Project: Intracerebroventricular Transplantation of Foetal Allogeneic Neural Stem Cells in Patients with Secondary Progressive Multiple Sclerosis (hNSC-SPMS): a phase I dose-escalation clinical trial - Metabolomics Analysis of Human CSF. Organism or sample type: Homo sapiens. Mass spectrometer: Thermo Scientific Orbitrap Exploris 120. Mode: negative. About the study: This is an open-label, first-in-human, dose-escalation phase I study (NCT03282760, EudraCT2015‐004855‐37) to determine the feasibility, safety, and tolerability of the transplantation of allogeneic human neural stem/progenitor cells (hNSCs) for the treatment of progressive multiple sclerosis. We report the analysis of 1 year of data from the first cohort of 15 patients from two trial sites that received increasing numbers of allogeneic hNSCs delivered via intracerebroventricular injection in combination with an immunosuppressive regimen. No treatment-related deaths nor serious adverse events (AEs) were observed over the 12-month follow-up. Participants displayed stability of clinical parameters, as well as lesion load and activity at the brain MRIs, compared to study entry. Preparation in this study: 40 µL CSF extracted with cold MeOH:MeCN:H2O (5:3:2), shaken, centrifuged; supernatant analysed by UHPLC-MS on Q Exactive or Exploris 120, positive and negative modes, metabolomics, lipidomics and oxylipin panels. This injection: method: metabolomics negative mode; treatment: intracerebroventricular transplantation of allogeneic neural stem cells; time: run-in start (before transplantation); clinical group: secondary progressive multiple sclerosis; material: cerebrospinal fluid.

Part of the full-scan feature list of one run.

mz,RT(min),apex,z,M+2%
128.035,0.62,2.0e5,-,-
189.040,0.62,1.6e5,-,-
355.088,0.62,1.5e5,-,-
204.034,0.62,1.5e5,-,-
266.940,0.62,1.4e5,-,-
156.916,0.62,1.4e5,-,-
574.109,0.62,1.3e5,-,-
367.243,0.62,1.1e5,-,-
123.949,0.62,1.1e5,-,-
245.114,0.62,1.0e5,-,-
296.705,0.62,8.4e4,-,-
339.920,0.62,8.4e4,-,-
152.996,0.62,7.3e4,-,-
202.072,0.63,7.1e5,-,-
96.970,0.63,4.5e5,-,-
231.099,0.63,3.5e5,-,-
481.659,0.63,3.1e5,1,-
365.246,0.63,2.8e5,-,-
248.023,0.63,2.5e5,-,-
195.811,0.63,2.5e5,-,-
290.088,0.63,1.9e5,-,-
197.022,0.63,1.8e5,-,-
98.967,0.63,1.7e5,-,-
82.972,0.63,1.6e5,-,-
225.062,0.63,1.6e5,-,-
93.021,0.63,1.5e5,-,-
201.071,0.63,1.1e5,-,-
207.015,0.63,1.1e5,-,-
632.204,0.63,1.0e5,-,-
136.893,0.63,1.0e5,-,-
375.098,0.63,1.0e5,-,-
177.041,0.63,9.2e4,-,-
160.062,0.63,8.8e4,-,-
501.087,0.63,7.6e4,-,-
103.004,0.63,7.0e4,-,-
115.004,0.63,1.2e6,-,-
497.093,0.63,7.8e5,-,-
178.905,0.63,6.8e5,-,-
571.112,0.63,5.4e5,-,-
193.035,0.63,4.5e5,-,-
333.059,0.63,3.8e5,-,-
285.911,0.63,2.8e5,-,-
645.130,0.63,2.4e5,-,-
154.999,0.63,2.0e5,-,-
220.916,0.63,1.9e5,-,-
302.099,0.63,1.8e5,-,-
694.668,0.63,1.6e5,-,-
543.159,0.63,1.5e5,-,-
132.030,0.63,1.5e5,-,-
233.078,0.63,1.1e5,-,-
425.071,0.63,8.8e4,-,-
247.039,0.63,8.3e4,-,-
205.035,0.64,8.3e5,-,-
112.012,0.64,8.1e5,1,-
267.072,0.64,6.8e5,-,-
241.012,0.64,6.2e5,-,-
197.808,0.64,3.1e5,-,-
180.902,0.64,2.3e5,-,-
647.127,0.64,2.1e5,-,-
694.002,0.64,2.0e5,-,-
259.013,0.64,2.0e5,-,-
396.115,0.64,1.9e5,-,-
117.019,0.64,1.9e5,-,-
169.832,0.64,1.8e5,-,-
221.013,0.64,1.6e5,-,-
695.333,0.64,1.5e5,-,-
288.778,0.64,1.3e5,-,-
228.993,0.64,1.1e5,-,-
171.006,0.64,1.3e6,-,-
105.019,0.64,1.1e6,-,-
161.046,0.64,1.0e6,-,-
147.030,0.64,8.4e5,-,-
75.009,0.64,7.4e5,-,-
149.046,0.64,4.8e5,-,-
179.056,0.64,3.4e5,-,-
195.976,0.64,3.3e5,-,-
72.943,0.64,3.3e5,-,-
573.108,0.64,3.2e5,-,-
423.074,0.64,2.0e5,-,-
199.805,0.64,1.8e5,-,-
353.060,0.64,1.6e5,-,-
344.075,0.64,1.6e5,-,-
182.898,0.64,1.6e5,-,-
275.108,0.64,1.5e5,-,-
197.973,0.64,1.4e5,-,-
499.089,0.65,5.0e5,-,-
170.829,0.65,4.7e5,-,-
142.973,0.65,4.1e5,-,-
140.976,0.65,4.0e5,-,-
296.038,0.65,3.3e5,-,-
70.946,0.65,3.2e5,-,-
572.112,0.65,2.7e5,-,-
87.973,0.65,2.5e5,-,-
193.979,0.65,2.4e5,-,-
337.078,0.65,2.2e5,-,-
160.842,0.65,2.0e5,-,-
307.115,0.65,1.9e5,-,-
840.001,0.65,1.9e5,-,-
254.078,0.65,1.5e5,-,-
125.946,0.65,1.5e5,-,-
236.068,0.65,1.5e5,-,-
89.970,0.65,1.4e5,-,-
154.934,0.65,1.4e6,-,-
202.828,0.65,6.5e5,-,-
80.975,0.65,3.0e5,-,-
498.093,0.65,2.8e5,-,-
170.833,0.65,2.0e5,-,-
393.278,0.65,8.7e4,-,-
172.830,0.65,7.9e4,-,-
184.944,0.65,6.6e5,-,-
390.709,0.66,1.1e6,-,-
782.513,0.66,4.4e5,-,-
734.467,0.66,1.5e6,-,-
854.378,0.66,1.5e6,-,-
674.511,0.66,1.5e6,-,-
707.485,0.66,1.4e6,-,-
646.531,0.66,1.3e6,-,-
825.399,0.66,1.2e6,-,-
682.500,0.66,1.2e6,-,-
765.444,0.66,1.1e6,-,-
508.624,0.66,1.1e6,-,-
624.541,0.66,9.9e5,-,-
332.751,0.66,9.8e5,-,-
740.458,0.66,9.3e5,-,-
709.482,0.66,8.1e5,-,-
684.496,0.66,7.9e5,-,-
156.878,0.66,6.1e5,-,-
614.556,0.66,5.2e5,-,-
626.537,0.67,1.3e6,1,-
286.772,0.67,1.2e6,-,-
576.565,0.67,1.1e6,-,-
282.778,0.67,1.1e6,-,-
578.562,0.67,1.0e6,-,-
856.376,0.67,9.0e5,-,-
518.607,0.67,8.9e5,-,-
516.609,0.67,6.5e5,-,-
342.734,0.67,5.9e5,-,-
568.579,0.67,5.8e5,-,-
634.524,0.67,5.6e5,-,-
192.989,0.67,5.4e5,-,-
520.604,0.67,5.4e5,-,-
108.902,0.67,4.7e5,-,-
788.432,0.67,4.5e5,-,-
120.032,0.67,3.1e5,-,-
382.812,0.67,1.3e6,-,-
236.884,0.67,1.1e6,-,-
124.991,0.67,6.8e5,-,-
320.935,0.67,6.2e5,-,-
260.979,0.67,6.1e5,-,-
494.811,0.67,6.0e5,-,-
78.919,0.67,5.1e5,-,-
496.808,0.67,4.8e5,-,-
262.976,0.67,4.5e5,-,-
173.104,0.67,2.8e5,-,-
310.989,0.68,1.4e6,-,-
176.928,0.68,7.8e5,-,-
205.018,0.68,6.4e5,-,-
271.092,0.68,3.7e5,-,-
499.040,0.68,1.2e6,-,-
350.963,0.68,1.2e6,-,-
432.966,0.68,9.8e5,-,-
403.021,0.68,9.0e5,-,-
321.018,0.68,8.8e5,-,-
267.072,0.68,7.8e5,-,-
219.045,0.68,6.7e5,-,-
128.035,0.68,6.0e5,-,-
200.054,0.68,5.8e5,-,-
485.024,0.68,4.4e5,-,-
512.972,0.69,1.5e6,-,-
131.035,0.69,1.4e6,-,-
276.992,0.69,1.4e6,-,-
309.068,0.69,1.0e6,-,-
440.998,0.69,9.4e5,-,-
403.000,0.69,9.4e5,-,-
523.001,0.69,9.3e5,-,-
391.071,0.69,9.3e5,-,-
402.974,0.69,9.0e5,-,-
213.049,0.69,8.8e5,-,-
325.125,0.69,8.4e5,-,-
320.971,0.69,8.3e5,-,-
177.040,0.69,8.3e5,-,-
701.023,0.69,8.2e5,-,-
797.042,0.69,7.6e5,-,-
484.977,0.69,7.2e5,-,-
73.030,0.69,6.9e5,-,-
581.043,0.69,6.8e5,-,-
714.955,0.69,6.5e5,-,-
632.952,0.69,6.5e5,-,-
194.989,0.69,6.2e5,-,-
403.083,0.69,6.2e5,-,-
118.051,0.69,6.1e5,-,-
473.074,0.69,5.8e5,-,-
605.004,0.69,5.5e5,-,-
159.030,0.69,4.6e5,-,-
186.038,0.69,4.6e5,-,-
298.114,0.69,4.3e5,-,-
388.958,0.69,4.0e5,-,-
649.030,0.69,3.6e5,-,-
566.980,0.69,3.4e5,-,-
567.027,0.69,3.4e5,-,-
377.055,0.69,3.2e5,-,-
404.971,0.69,3.1e5,-,-
541.061,0.69,2.6e5,-,-
153.017,0.69,1.4e6,-,-
212.065,0.69,1.3e6,-,-
88.040,0.69,1.3e6,-,-
739.000,0.69,1.1e6,-,-
130.062,0.69,1.1e6,-,-
821.003,0.69,5.7e5,-,-
724.984,0.69,5.5e5,-,-
320.997,0.69,5.1e5,-,-
211.082,0.69,4.9e5,-,-
121.051,0.69,4.6e5,-,-
343.062,0.69,4.2e5,-,-
235.020,0.69,3.9e5,-,-
125.024,0.69,3.7e5,-,-
806.987,0.69,3.6e5,-,-
903.006,0.69,2.4e5,-,-
295.052,0.69,2.2e5,-,-
642.981,0.69,8.5e5,-,-
154.062,0.69,7.8e5,-,-
577.010,0.69,4.8e5,-,-
413.053,0.69,3.9e5,-,-
495.056,0.69,3.0e5,-,-
83.025,0.69,2.7e5,-,-
201.035,0.70,1.3e6,-,-
628.966,0.70,2.5e5,-,-
111.009,0.70,1.2e6,-,-
197.043,0.70,1.0e6,-,-
280.078,0.70,1.0e6,-,-
142.999,0.70,1.0e6,-,-
184.059,0.70,8.8e5,-,-
85.029,0.70,8.7e5,-,-
233.030,0.70,8.7e5,-,-
165.077,0.70,8.5e5,-,-
294.094,0.70,7.4e5,-,-
245.064,0.70,6.9e5,-,-
296.135,0.70,6.7e5,-,-
233.078,0.70,6.1e5,-,-
157.087,0.70,4.1e5,-,-
183.027,0.70,4.1e5,-,-
83.014,0.70,4.0e5,-,-
245.002,0.70,1.8e5,-,-
145.014,0.71,6.6e5,-,-
546.962,0.71,4.2e5,-,-
249.047,0.71,3.7e5,-,-
353.073,0.71,3.5e5,-,-
480.991,0.71,2.9e5,-,-
590.989,0.71,2.1e5,-,-
586.955,0.71,1.9e5,-,-
495.006,0.71,1.2e6,1,-
591.025,0.71,8.0e5,1,-
682.974,0.71,5.9e5,-,-
464.959,0.71,3.6e5,-,-
130.944,0.71,3.6e5,-,-
764.977,0.71,3.4e5,-,-
870.941,0.71,2.7e5,-,-
525.016,0.71,2.6e5,-,-
576.952,0.71,2.5e5,-,-
590.941,0.71,2.2e5,-,-
304.940,0.71,2.1e5,-,-
754.994,0.71,1.8e5,-,-
643.985,0.71,1.7e5,-,-
635.015,0.71,1.6e5,-,-
633.955,0.71,1.5e5,-,-
846.978,0.71,1.3e5,-,-
560.978,0.72,1.4e6,-,-
346.019,0.72,1.1e6,-,-
696.989,0.72,1.1e6,-,-
518.967,0.72,1.0e6,-,-
164.072,0.72,1.0e6,-,-
600.971,0.72,9.0e5,-,-
467.011,0.72,6.2e5,-,-
370.992,0.72,4.7e5,-,-
288.989,0.72,3.8e5,-,-
382.956,0.72,3.1e5,-,-
326.966,0.72,2.7e5,-,-
658.976,0.72,2.7e5,-,-
654.961,0.72,2.6e5,-,-
630.981,0.72,2.2e5,-,-
452.996,0.72,1.7e5,-,-
548.978,0.72,1.4e5,-,-
385.008,0.72,1.5e6,-,-
75.009,0.72,1.2e6,-,-
143.021,0.72,7.8e5,-,-
579.966,0.72,6.1e5,-,-
316.984,0.72,5.7e5,-,-
246.075,0.72,5.3e5,-,-
538.965,0.72,5.1e5,-,-
221.002,0.72,4.0e5,-,-
582.922,0.72,3.9e5,-,-
490.972,0.72,3.5e5,-,-
551.953,0.72,2.4e5,-,-
551.447,0.72,2.1e5,-,-
220.945,0.72,2.0e5,-,-
860.995,0.72,1.8e5,-,-
247.985,0.73,5.3e5,-,-
706.935,0.73,4.0e5,-,-
572.975,0.73,3.9e5,-,-
124.002,0.73,2.8e5,-,-
497.963,0.73,2.5e5,-,-
596.937,0.73,2.2e5,-,-
218.950,0.73,1.7e5,-,-
912.951,0.73,1.6e5,-,-
398.987,0.73,4.2e5,-,-
476.957,0.73,2.9e5,-,-
475.950,0.73,2.2e5,-,-
127.038,0.73,2.1e5,-,-
627.934,0.73,2.1e5,-,-
616.945,0.73,1.9e5,-,-
354.961,0.74,1.1e6,-,-
142.996,0.74,5.3e5,-,-
624.932,0.74,4.3e5,1,-
717.908,0.74,3.9e5,-,-
529.940,0.74,3.7e5,-,-
830.948,0.74,3.3e5,-,-
408.969,0.74,3.1e5,-,-
611.437,0.74,2.7e5,-,-
631.433,0.74,2.3e5,-,-
655.959,0.74,2.3e5,-,-
347.020,0.74,2.2e5,-,-
592.449,0.74,2.2e5,2,-
585.965,0.74,2.0e5,-,-
544.964,0.74,2.0e5,-,-
635.904,0.74,1.9e5,-,-
422.949,0.74,1.8e5,-,-
626.967,0.74,1.7e5,-,-
544.935,0.74,1.6e5,-,-
232.966,0.74,1.4e6,-,-
704.919,0.74,1.3e6,-,-
314.969,0.74,1.3e6,-,-
436.964,0.74,1.1e6,-,-
666.942,0.74,7.0e5,-,-
360.990,0.74,6.8e5,-,-
826.915,0.74,6.7e5,-,-
548.957,0.74,5.2e5,-,-
778.992,0.74,5.1e5,-,-
690.903,0.74,3.9e5,-,-
630.960,0.74,3.8e5,-,-
566.471,0.74,3.7e5,-,-
724.915,0.74,3.6e5,-,-
642.912,0.74,3.6e5,-,-
788.938,0.74,3.6e5,-,-
696.932,0.74,3.5e5,-,-
542.929,0.74,3.0e5,-,-
558.455,0.74,2.8e5,-,-
608.901,0.74,2.7e5,-,-
932.879,0.74,2.1e5,-,-
678.923,0.74,1.9e5,-,-
753.909,0.74,1.9e5,-,-
594.948,0.74,1.9e5,-,-
525.469,0.74,1.8e5,-,-
584.939,0.74,7.6e5,-,-
426.961,0.74,7.0e5,-,-
558.961,0.74,7.0e5,-,-
662.909,0.74,6.7e5,-,-
599.962,0.74,6.2e5,-,-
540.913,0.74,5.5e5,1,-
685.931,0.74,5.2e5,-,-
164.978,0.74,4.7e5,-,-
528.932,0.74,4.5e5,-,-
772.906,0.74,3.8e5,-,-
278.986,0.74,3.7e5,-,-
606.942,0.74,3.5e5,-,-
787.928,0.74,3.4e5,-,-
654.921,0.74,2.8e5,-,-
504.952,0.74,2.5e5,-,-
574.953,0.74,1.9e5,-,-
936.913,0.74,1.9e5,-,-
526.987,0.74,1.8e5,-,-
346.974,0.74,1.7e5,-,-
234.981,0.74,1.7e5,-,-
510.980,0.74,1.5e5,-,-
622.916,0.75,1.3e6,1,-
91.022,0.75,1.2e6,-,-
182.989,0.75,1.0e6,-,-
411.991,0.75,7.5e5,-,-
100.986,0.75,7.0e5,-,-
264.016,0.75,5.5e5,-,-
580.906,0.75,5.0e5,-,-
673.950,0.75,4.9e5,-,-
908.918,0.75,4.8e5,-,-
502.936,0.75,4.3e5,-,-
656.910,0.75,3.3e5,-,-
768.873,0.75,2.9e5,-,-
244.963,0.75,2.8e5,-,-
599.457,0.75,2.7e5,-,-
613.960,0.75,2.1e5,-,-
300.953,0.75,2.1e5,-,-
842.888,0.75,1.7e5,-,-
766.896,0.75,1.4e5,-,-
556.944,0.75,1.0e6,-,-
700.954,0.75,5.3e5,-,-
705.926,0.75,5.3e5,-,-
533.986,0.75,4.1e5,-,-
626.937,0.75,3.5e5,-,-
369.980,0.75,3.4e5,-,-
679.920,0.75,3.2e5,-,-
607.472,0.75,3.0e5,-,-
570.436,0.75,2.5e5,-,-
